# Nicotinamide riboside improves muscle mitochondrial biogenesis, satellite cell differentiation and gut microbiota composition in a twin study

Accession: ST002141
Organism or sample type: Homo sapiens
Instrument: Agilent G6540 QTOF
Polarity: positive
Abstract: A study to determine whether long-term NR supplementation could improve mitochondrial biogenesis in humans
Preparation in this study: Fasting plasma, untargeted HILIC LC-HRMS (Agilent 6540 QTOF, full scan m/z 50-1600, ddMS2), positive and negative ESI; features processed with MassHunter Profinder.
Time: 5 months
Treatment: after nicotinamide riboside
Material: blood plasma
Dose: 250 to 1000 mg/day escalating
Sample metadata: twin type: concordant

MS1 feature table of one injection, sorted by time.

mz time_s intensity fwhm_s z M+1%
402.098 263 5.3e2 5 - -
237.168 263 5.3e2 6 - -
309.298 263 4.7e2 9 - -
428.340 263 5.8e2 5 - -
234.222 263 5.5e2 10 - -
212.143 264 1.0e3 15 - -
243.290 264 7.4e2 5 - -
229.199 264 4.6e2 15 - -
410.350 264 4.4e2 4 - -
664.462 264 1.0e3 6 - -
203.062 264 7.3e2 3 - -
311.314 264 7.0e2 16 - -
272.234 264 5.7e2 4 - -
128.080 264 4.2e2 4 - -
72.080 264 4.1e2 4 - -
299.140 265 1.4e3 4 - -
165.111 265 4.4e2 5 - -
84.080 265 4.4e2 7 - -
168.123 266 7.8e2 13 - -
276.195 266 7.1e2 22 - -
300.144 266 6.7e2 4 - -
122.054 266 1.0e3 4 - -
336.317 266 9.1e2 19 - -
557.446 266 5.1e2 20 - -
358.092 267 6.7e2 8 - -
59.060 267 5.0e2 12 - -
237.235 267 4.9e2 5 - -
124.039 267 4.2e2 7 - -
283.174 267 3.8e2 9 - -
129.102 267 1.1e3 10 - -
114.056 268 1.4e3 26 - -
107.069 268 3.8e2 4 - -
308.294 269 1.2e3 16 - -
251.183 269 6.0e2 8 - -
225.128 269 5.1e2 3 - -
239.151 269 8.6e2 3 - -
282.278 269 5.6e2 15 - -
644.492 269 5.6e2 9 - -
199.134 269 5.6e2 7 - -
263.139 270 1.2e3 2 - -
664.455 270 8.2e2 15 - -
224.177 270 5.4e2 9 - -
102.091 270 4.7e2 2 - -
354.341 270 4.3e2 10 - -
174.196 270 4.2e2 5 - -
484.408 270 3.8e2 6 - -
195.186 270 3.8e2 6 - -
224.129 271 1.4e3 20 - -
142.097 271 8.1e2 15 - -
708.491 271 5.0e2 9 - -
497.421 271 4.7e2 5 - -
211.143 271 4.5e2 2 - -
193.142 271 9.6e2 8 - -
322.285 271 6.7e2 14 - -
208.133 271 5.6e2 10 - -
162.126 271 5.4e2 8 - -
392.289 271 4.8e2 4 - -
229.198 272 5.5e2 6 - -
223.217 272 5.1e2 7 - -
352.318 272 4.4e2 4 - -
262.252 272 4.1e2 6 - -
384.347 272 1.3e3 13 - -
794.547 272 8.6e2 4 1 59
160.037 272 6.8e2 2 - -
186.124 272 4.8e2 13 - -
644.398 273 2.0e3 2 - -
171.149 273 4.3e2 12 - -
222.113 274 7.0e2 12 - -
210.161 274 6.9e2 31 - -
242.220 274 6.7e2 13 - -
469.432 274 6.3e2 4 - -
181.133 274 5.8e2 8 - -
208.169 274 4.5e2 6 - -
198.158 274 3.8e2 17 - -
391.285 274 1.4e3 35 1 40
227.156 274 5.5e2 9 - -
257.224 274 4.3e2 4 - -
214.181 274 4.3e2 7 - -
237.233 275 6.2e2 8 - -
123.055 275 4.8e2 10 - -
409.373 275 4.6e2 13 - -
226.161 275 9.4e2 8 - -
557.444 276 5.1e2 9 - -
430.159 276 5.1e2 18 - -
497.425 277 6.1e2 6 - -
428.387 277 5.4e2 8 - -
158.067 277 9.6e2 27 - -
316.321 277 7.5e2 7 - -
391.343 277 6.1e2 9 - -
644.495 277 4.4e2 5 - -
241.154 278 6.7e2 6 - -
435.322 278 6.6e2 6 - -
283.172 278 4.6e2 7 - -
157.170 278 3.8e2 7 - -
141.102 278 3.8e2 3 - -
584.474 278 8.6e2 12 - -
156.113 278 7.3e2 15 - -
180.049 278 6.1e2 9 - -
169.135 278 5.4e2 4 - -
708.497 278 5.3e2 9 - -
203.064 278 5.0e2 13 - -
196.126 278 4.2e2 6 - -
239.149 279 8.3e2 10 - -
174.124 279 6.7e2 3 - -
285.298 279 6.2e2 15 - -
272.233 279 5.7e2 5 - -
378.326 279 5.1e2 3 - -
105.954 280 1.1e3 7 - -
196.143 280 4.2e2 7 - -
80.947 280 1.3e3 4 - -
250.178 281 1.3e3 4 - -
413.266 281 5.7e2 4 - -
173.079 282 1.6e3 4 - -
157.131 282 4.5e2 5 - -
1281.245 282 7.2e2 6 - -
1417.224 282 7.2e2 8 - -
54.923 282 6.8e2 7 - -
217.104 283 1.3e3 15 - -
975.811 283 9.5e2 10 - -
1349.227 283 5.2e2 6 - -
132.003 283 2.0e3 6 - -
304.102 283 1.1e3 4 - -
736.852 283 7.3e2 6 - -
531.383 283 7.0e2 7 - -
501.372 283 6.1e2 6 - -
65.606 283 3.8e2 6 - -
282.118 284 2.2e3 5 1 18
1043.797 284 9.5e2 9 1 44
1383.734 284 8.5e2 9 - -
65.019 285 1.5e3 7 - -
413.322 285 7.0e2 12 - -
1076.785 285 1.4e3 9 - -
355.280 285 1.1e3 12 1 28
487.357 285 1.0e3 8 - -
1111.784 285 8.6e2 9 1 44
1077.292 285 5.3e2 8 - -
473.343 285 5.1e2 8 - -
65.770 285 5.0e2 3 - -
273.166 285 4.7e2 12 - -
140.068 286 1.8e3 12 - -
369.297 286 6.9e2 10 - -
457.345 286 5.5e2 9 - -
1586.692 286 2.1e3 9 - -
1008.804 286 1.2e3 9 - -
1212.762 286 1.2e3 9 1 33
1179.267 286 6.2e2 7 2 147
907.323 286 6.1e2 9 2 156
1553.196 286 4.7e2 8 2 95
1519.203 286 4.7e2 6 2 157
400.307 286 3.8e2 6 - -
1348.741 287 1.3e3 8 - -
429.319 287 8.1e2 7 - -
1315.243 287 7.2e2 5 - -
1587.195 287 6.2e2 6 - -
1383.230 287 5.5e2 7 - -
1145.278 287 4.7e2 9 2 86
940.815 288 1.2e3 10 - -
1280.749 288 1.2e3 9 - -
1144.777 288 1.1e3 9 1 35
1484.715 288 9.7e2 9 - -
872.826 288 9.1e2 9 - -
1485.211 288 6.6e2 5 - -
975.310 288 5.8e2 6 - -
1111.285 288 5.6e2 8 - -
1451.213 288 5.3e2 9 2 122
364.342 288 4.5e2 2 - -
1552.699 288 1.0e3 8 - -
1349.244 288 5.4e2 9 - -
1247.262 288 5.2e2 9 2 173
840.846 288 5.1e2 6 - -
259.151 288 4.9e2 10 - -
1043.300 288 4.8e2 9 - -
444.334 288 4.6e2 8 - -
1213.263 289 6.0e2 8 - -
311.253 289 4.9e2 4 - -
497.425 289 4.9e2 4 - -
941.323 289 4.5e2 4 - -
587.548 289 4.2e2 20 - -
1315.744 289 8.0e2 9 - -
341.266 289 4.9e2 16 - -
1288.751 289 4.6e2 4 - -
1309.732 289 4.0e2 6 - -
360.324 290 9.1e2 14 - -
828.808 290 7.7e2 13 - -
1016.798 290 6.8e2 5 - -
311.258 290 5.2e2 7 - -
948.813 290 4.7e2 10 - -
644.491 290 4.7e2 7 - -
744.851 290 4.3e2 12 - -
1084.789 290 4.0e2 8 - -
608.873 291 1.3e3 5 - -
125.032 291 8.1e2 8 - -
212.145 291 7.4e2 10 - -
1100.755 291 6.6e2 10 - -
1168.746 291 6.4e2 5 - -
1304.712 291 6.1e2 7 - -
138.055 291 5.1e2 7 - -
336.305 291 5.1e2 5 - -
1220.757 291 4.0e2 8 - -
1207.745 291 3.9e2 6 - -
